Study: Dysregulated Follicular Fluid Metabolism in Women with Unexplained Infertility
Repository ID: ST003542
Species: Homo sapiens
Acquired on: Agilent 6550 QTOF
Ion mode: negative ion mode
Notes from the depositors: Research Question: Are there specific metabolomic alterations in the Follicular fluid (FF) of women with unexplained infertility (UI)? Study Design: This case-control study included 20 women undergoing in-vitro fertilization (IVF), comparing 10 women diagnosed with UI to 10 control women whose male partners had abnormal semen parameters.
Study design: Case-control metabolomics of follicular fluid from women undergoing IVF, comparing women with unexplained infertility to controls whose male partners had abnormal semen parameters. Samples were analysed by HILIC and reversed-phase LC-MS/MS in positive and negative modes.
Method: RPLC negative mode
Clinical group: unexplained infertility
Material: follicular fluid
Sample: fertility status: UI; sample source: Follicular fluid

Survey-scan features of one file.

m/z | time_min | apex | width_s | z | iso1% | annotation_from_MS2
187.0048 | 1.30 | 6.6e3 | 15 | - | - |
196.0091 | 1.32 | 9.8e3 | 18 | - | - |
172.8788 | 1.33 | 4.0e3 | 21 | - | - |
228.8403 | 1.33 | 3.9e3 | 16 | - | - |
170.8819 | 1.35 | 1.1e4 | 22 | - | - |
154.9056 | 1.35 | 8.0e3 | 14 | - | - |
156.8990 | 1.35 | 4.4e3 | 13 | - | - |
230.9834 | 1.35 | 4.3e3 | 23 | - | - |
216.9067 | 1.37 | 5.1e3 | 15 | - | - |
314.8775 | 1.43 | 4.8e3 | 34 | - | - |
312.8797 | 1.47 | 6.6e3 | 35 | - | - |
171.0645 | 1.47 | 3.8e3 | 15 | - | - |
168.0319 | 1.55 | 7.2e3 | 8 | - | - |
207.0101 | 1.57 | 1.1e4 | 19 | 1 | 15 |
132.0473 | 1.64 | 3.0e4 | 14 | 1 | 6 |
180.0133 | 1.64 | 6.7e3 | 11 | 1 | 10 |
187.0953 | 1.64 | 6.0e3 | 18 | - | - |
242.0778 | 2.06 | 3.6e4 | 9 | 1 | 10 |
292.0699 | 2.06 | 8.5e3 | 9 | 1 | 11 |
255.8198 | 2.08 | 5.7e3 | 259 | - | - |
142.0644 | 3.31 | 7.3e3 | 20 | 1 | 13 |
209.0922 | 3.36 | 5.7e3 | 28 | 1 | 13 |
219.8435 | 3.41 | 8.6e3 | 258 | - | - |
257.8168 | 3.99 | 5.6e3 | 259 | - | - |
252.0709 | 4.36 | 5.9e3 | 28 | - | - |
397.1759 | 4.67 | 1.6e4 | 23 | 1 | 24 |
221.8413 | 4.71 | 6.4e3 | 260 | 1 | 17 |
188.1097 | 4.73 | 2.2e4 | 13 | 1 | 10 |
236.0770 | 4.73 | 1.1e4 | 15 | 1 | 13 |
284.0916 | 4.94 | 4.4e3 | 27 | 1 | 26 |
395.1604 | 5.09 | 8.5e3 | 21 | 1 | 24 |
383.1507 | 5.19 | 1.4e4 | 32 | 1 | 26 |
280.0593 | 5.44 | 2.3e4 | 37 | - | - |
153.8670 | 5.51 | 4.6e3 | 287 | - | - |
374.2194 | 5.52 | 3.4e4 | 10 | 1 | 21 |
421.1395 | 5.52 | 6.2e3 | 24 | 1 | 28 |
281.0617 | 5.52 | 5.0e3 | 43 | - | - |
293.1733 | 5.75 | 1.0e4 | 26 | 1 | 22 | C17H25O4-
134.8925 | 5.88 | 8.5e3 | 270 | - | - |
420.2471 | 5.93 | 1.1e4 | 21 | 1 | 30 |
489.2401 | 5.93 | 5.2e3 | 24 | 1 | 35 |
410.2202 | 5.99 | 2.7e5 | 20 | 1 | 20 |
374.2426 | 5.99 | 5.1e4 | 21 | 1 | 21 |
413.2143 | 5.99 | 1.8e4 | 20 | 1 | 15 |
785.4700 | 5.99 | 5.5e3 | 20 | 1 | 44 |
425.1149 | 6.07 | 5.8e3 | 35 | 1 | 24 |
742.4073 | 6.07 | 5.0e3 | 25 | 1 | 46 |
367.1569 | 6.10 | 1.3e5 | 32 | 1 | 20 |
487.3030 | 6.14 | 2.0e4 | 11 | 1 | 24 |
329.2305 | 6.14 | 8.1e3 | 43 | - | - |
365.1881 | 6.30 | 4.2e3 | 23 | - | - |
497.2640 | 6.39 | 4.4e3 | 31 | 1 | 32 |
369.1699 | 6.41 | 2.8e4 | 46 | 1 | 23 |
390.2369 | 6.47 | 5.4e3 | 31 | 1 | 27 |
600.3859 | 6.57 | 5.7e3 | 10 | 1 | 36 |
132.8847 | 6.61 | 4.2e3 | 24 | - | - |
421.1528 | 6.62 | 1.3e4 | 27 | 1 | 24 |
423.1501 | 6.67 | 5.1e3 | 28 | - | - |
415.2134 | 6.73 | 4.1e3 | 40 | - | - |
160.8405 | 6.83 | 4.6e4 | 440 | 1 | 5 |
150.8854 | 6.98 | 4.2e3 | 138 | - | - |
156.8938 | 6.98 | 3.9e3 | 224 | - | - |
439.1736 | 7.03 | 4.7e3 | 29 | 1 | 34 |
311.2194 | 7.04 | 4.7e3 | 62 | 1 | 24 |
128.8907 | 7.09 | 1.0e4 | 106 | - | - |
168.8349 | 7.09 | 7.2e3 | 88 | - | - |
130.8878 | 7.16 | 1.1e4 | 107 | - | - |
643.2412 | 7.20 | 6.0e4 | 29 | 1 | 31 |
485.2977 | 7.20 | 2.1e4 | 25 | 1 | 28 |
313.2358 | 7.20 | 5.3e3 | 67 | 1 | 26 |
132.8847 | 7.25 | 5.0e3 | 78 | - | - |
380.9806 | 7.31 | 6.2e3 | 56 | - | - |
395.1880 | 7.36 | 6.4e4 | 39 | 1 | 22 |
469.3000 | 7.36 | 4.9e3 | 59 | 1 | 32 |
397.2020 | 7.39 | 3.5e4 | 49 | 1 | 24 |
546.2938 | 7.45 | 6.9e3 | 32 | 1 | 27 |
496.3002 | 7.45 | 4.0e3 | 29 | - | - |
483.2858 | 7.51 | 5.8e4 | 35 | 1 | 29 |
399.2174 | 7.51 | 1.8e4 | 38 | 1 | 26 |
448.3044 | 7.51 | 1.4e4 | 26 | 1 | 31 |
295.1350 | 7.56 | 1.5e4 | 40 | 1 | 20 |
283.1351 | 7.61 | 1.3e4 | 33 | - | - | C15H23O3S-
134.8651 | 7.61 | 5.2e3 | 104 | - | - |
132.8674 | 7.61 | 4.9e3 | 92 | - | - |
621.3456 | 7.70 | 6.3e3 | 32 | 1 | 32 |
307.1368 | 7.70 | 5.4e3 | 41 | - | - |
481.2697 | 7.74 | 9.7e3 | 38 | 1 | 33 |
315.2512 | 7.74 | 6.2e3 | 41 | 1 | 24 |
174.8357 | 7.74 | 4.5e3 | 54 | - | - |
265.1467 | 7.79 | 3.8e5 | 33 | 1 | 11 |
323.1051 | 7.79 | 7.2e3 | 35 | - | - |
443.2770 | 7.85 | 7.4e3 | 36 | 1 | 32 |
417.0714 | 7.91 | 7.7e3 | 49 | 1 | 27 |
284.2210 | 7.91 | 5.4e3 | 28 | - | - |
355.1099 | 7.97 | 5.4e4 | 34 | 1 | 18 |
407.0443 | 7.97 | 7.5e3 | 17 | - | - |
409.0472 | 7.97 | 5.1e3 | 39 | - | - |
391.0730 | 7.97 | 4.5e3 | 42 | 1 | 30 |
413.0671 | 7.97 | 4.0e3 | 34 | - | - |
297.1519 | 8.03 | 2.3e6 | 35 | 1 | 17 | C16H25O3S-
617.2926 | 8.03 | 8.8e3 | 28 | 1 | 41 |
595.3081 | 8.03 | 4.1e3 | 23 | 1 | 42 |
309.1662 | 8.07 | 8.5e4 | 29 | 1 | 14 |
293.2090 | 8.07 | 1.1e4 | 29 | 1 | 23 |
764.4509 | 8.07 | 1.1e4 | 25 | 1 | 43 |
430.9785 | 8.07 | 7.5e3 | 33 | - | - |
512.2939 | 8.07 | 4.4e3 | 36 | 1 | 35 |
502.2698 | 8.13 | 6.3e4 | 33 | 1 | 22 |
353.1983 | 8.21 | 3.5e4 | 33 | 1 | 18 |
321.1709 | 8.21 | 2.0e4 | 22 | 1 | 16 |
631.3086 | 8.21 | 1.5e4 | 26 | 1 | 33 |
275.1667 | 8.21 | 8.4e3 | 40 | 1 | 18 |
609.3261 | 8.21 | 7.1e3 | 30 | 1 | 37 |
423.0630 | 8.21 | 5.1e3 | 41 | - | - |
183.0088 | 8.21 | 4.2e3 | 59 | - | - |
778.4676 | 8.26 | 1.7e4 | 24 | 1 | 43 |
397.2193 | 8.26 | 1.7e4 | 23 | 1 | 22 |
329.2674 | 8.26 | 1.6e4 | 29 | 1 | 22 |
790.4672 | 8.26 | 1.1e4 | 27 | 1 | 44 |
365.2439 | 8.26 | 9.5e3 | 29 | 1 | 22 |
663.3564 | 8.26 | 6.7e3 | 36 | 1 | 36 |
427.0817 | 8.26 | 4.1e3 | 33 | - | - |
369.1259 | 8.33 | 8.2e4 | 32 | 1 | 18 |
323.1670 | 8.33 | 3.4e4 | 41 | 1 | 18 |
645.3245 | 8.33 | 2.9e4 | 28 | 1 | 33 |
421.0650 | 8.33 | 8.2e3 | 34 | - | - |
546.2941 | 8.33 | 6.7e3 | 31 | 1 | 34 |
295.2255 | 8.33 | 6.0e3 | 51 | - | - |
586.2431 | 8.33 | 4.9e3 | 31 | 1 | 34 |
311.1680 | 8.40 | 5.0e6 | 34 | 1 | 17 | C17H27O3S-
478.2930 | 8.40 | 1.3e5 | 26 | 1 | 22 |
804.4848 | 8.40 | 7.5e4 | 23 | 1 | 39 |
431.3146 | 8.40 | 1.5e4 | 30 | 1 | 30 |
538.3128 | 8.40 | 1.4e4 | 30 | 1 | 31 |
623.3422 | 8.40 | 1.4e4 | 28 | 1 | 44 | C34H55O6S2-
576.2846 | 8.40 | 1.4e4 | 26 | 1 | 30 |
441.2512 | 8.40 | 8.7e3 | 31 | 1 | 24 |
828.4823 | 8.40 | 4.6e3 | 23 | 1 | 51 |
862.4414 | 8.40 | 4.6e3 | 18 | 1 | 49 |
852.4783 | 8.40 | 3.9e3 | 26 | 1 | 56 |
552.2861 | 8.47 | 1.4e4 | 18 | 1 | 31 |
467.2887 | 8.47 | 8.1e3 | 69 | 1 | 29 |
526.2912 | 8.47 | 7.3e3 | 48 | 1 | 35 |
686.4181 | 8.47 | 6.4e3 | 41 | 1 | 46 |
465.2754 | 8.47 | 5.9e3 | 27 | - | - |
397.2728 | 8.47 | 4.7e3 | 27 | - | - |
637.3577 | 8.47 | 3.9e3 | 23 | - | - |
500.2768 | 8.52 | 3.1e4 | 29 | 1 | 31 | LPE 20:4, C25H44NO7P [M-H]-
476.2767 | 8.52 | 2.9e4 | 31 | 1 | 28 | LPE 18:2, C23H44NO7P [M-H]-
516.2845 | 8.52 | 1.7e4 | 27 | 1 | 25 |
466.2908 | 8.52 | 1.3e4 | 31 | - | - |
383.1416 | 8.52 | 1.0e4 | 29 | 1 | 20 |
818.4978 | 8.52 | 9.1e3 | 27 | 1 | 47 |
816.4842 | 8.52 | 8.2e3 | 23 | 1 | 47 |
659.3398 | 8.52 | 5.4e3 | 27 | 1 | 49 |
888.4571 | 8.52 | 5.1e3 | 23 | 1 | 67 |
595.2880 | 8.52 | 4.5e3 | 44 | 1 | 40 |
840.4840 | 8.52 | 4.2e3 | 23 | 1 | 47 |
830.5011 | 8.60 | 1.2e5 | 22 | 1 | 43 |
854.5008 | 8.60 | 6.9e4 | 22 | 1 | 46 |
321.2197 | 8.60 | 6.7e4 | 37 | 1 | 16 |
792.4833 | 8.60 | 1.2e4 | 41 | 1 | 41 |
337.1795 | 8.60 | 1.1e4 | 23 | - | - |
619.2877 | 8.60 | 9.3e3 | 41 | 1 | 33 |
612.2597 | 8.60 | 8.8e3 | 22 | 1 | 36 |
636.2579 | 8.60 | 6.4e3 | 18 | 1 | 36 |
554.3023 | 8.65 | 5.3e5 | 29 | 1 | 28 |
578.3022 | 8.65 | 3.9e5 | 25 | 1 | 27 |
504.3095 | 8.65 | 3.2e5 | 25 | 1 | 23 | C25H47NO7P-
564.3299 | 8.65 | 6.1e4 | 29 | 1 | 26 |
844.5163 | 8.65 | 3.9e4 | 25 | 1 | 44 |
868.5162 | 8.65 | 2.5e4 | 22 | 1 | 53 |
524.2771 | 8.65 | 2.2e4 | 29 | 1 | 29 |
878.4904 | 8.65 | 8.1e3 | 25 | 1 | 55 |
995.6087 | 8.65 | 6.3e3 | 25 | 1 | 55 |
864.4580 | 8.65 | 6.0e3 | 21 | 1 | 42 |
971.6090 | 8.65 | 5.9e3 | 22 | 1 | 49 |
319.2264 | 8.65 | 4.9e3 | 33 | - | - |
806.5021 | 8.71 | 2.5e5 | 26 | 1 | 43 |
293.1785 | 8.71 | 7.2e4 | 63 | 1 | 16 |
602.3014 | 8.71 | 5.8e4 | 29 | 1 | 28 |
452.2770 | 8.71 | 5.4e4 | 62 | 1 | 21 | LPE 16:0, C21H44NO7P [M-H]-
588.3297 | 8.71 | 4.1e4 | 29 | 1 | 28 |
552.3075 | 8.71 | 2.5e4 | 25 | 1 | 32 |
421.2255 | 8.71 | 1.5e4 | 67 | 1 | 23 |
947.6095 | 8.77 | 9.8e3 | 25 | 1 | 49 |
612.3294 | 8.77 | 7.5e3 | 33 | 1 | 34 |
345.2421 | 8.77 | 6.7e3 | 29 | 1 | 25 |
892.5144 | 8.77 | 4.4e3 | 33 | 1 | 57 |
271.2269 | 8.82 | 4.3e4 | 28 | 1 | 16 | C16H31O3-
297.2424 | 8.82 | 2.4e4 | 33 | 1 | 20 |
253.2160 | 8.89 | 6.0e3 | 56 | - | - |
788.5103 | 8.89 | 5.7e3 | 40 | 1 | 49 |
540.3319 | 8.95 | 5.2e5 | 41 | 1 | 26 |
820.5189 | 8.95 | 2.8e5 | 37 | 1 | 42 |
255.2323 | 8.95 | 6.7e4 | 47 | 1 | 18 |
973.6258 | 8.95 | 5.8e3 | 30 | 1 | 49 |
530.3030 | 9.01 | 3.2e6 | 41 | 1 | 24 |
480.3103 | 9.01 | 2.3e6 | 41 | 1 | 23 |
325.1843 | 9.01 | 1.6e6 | 63 | 1 | 18 |
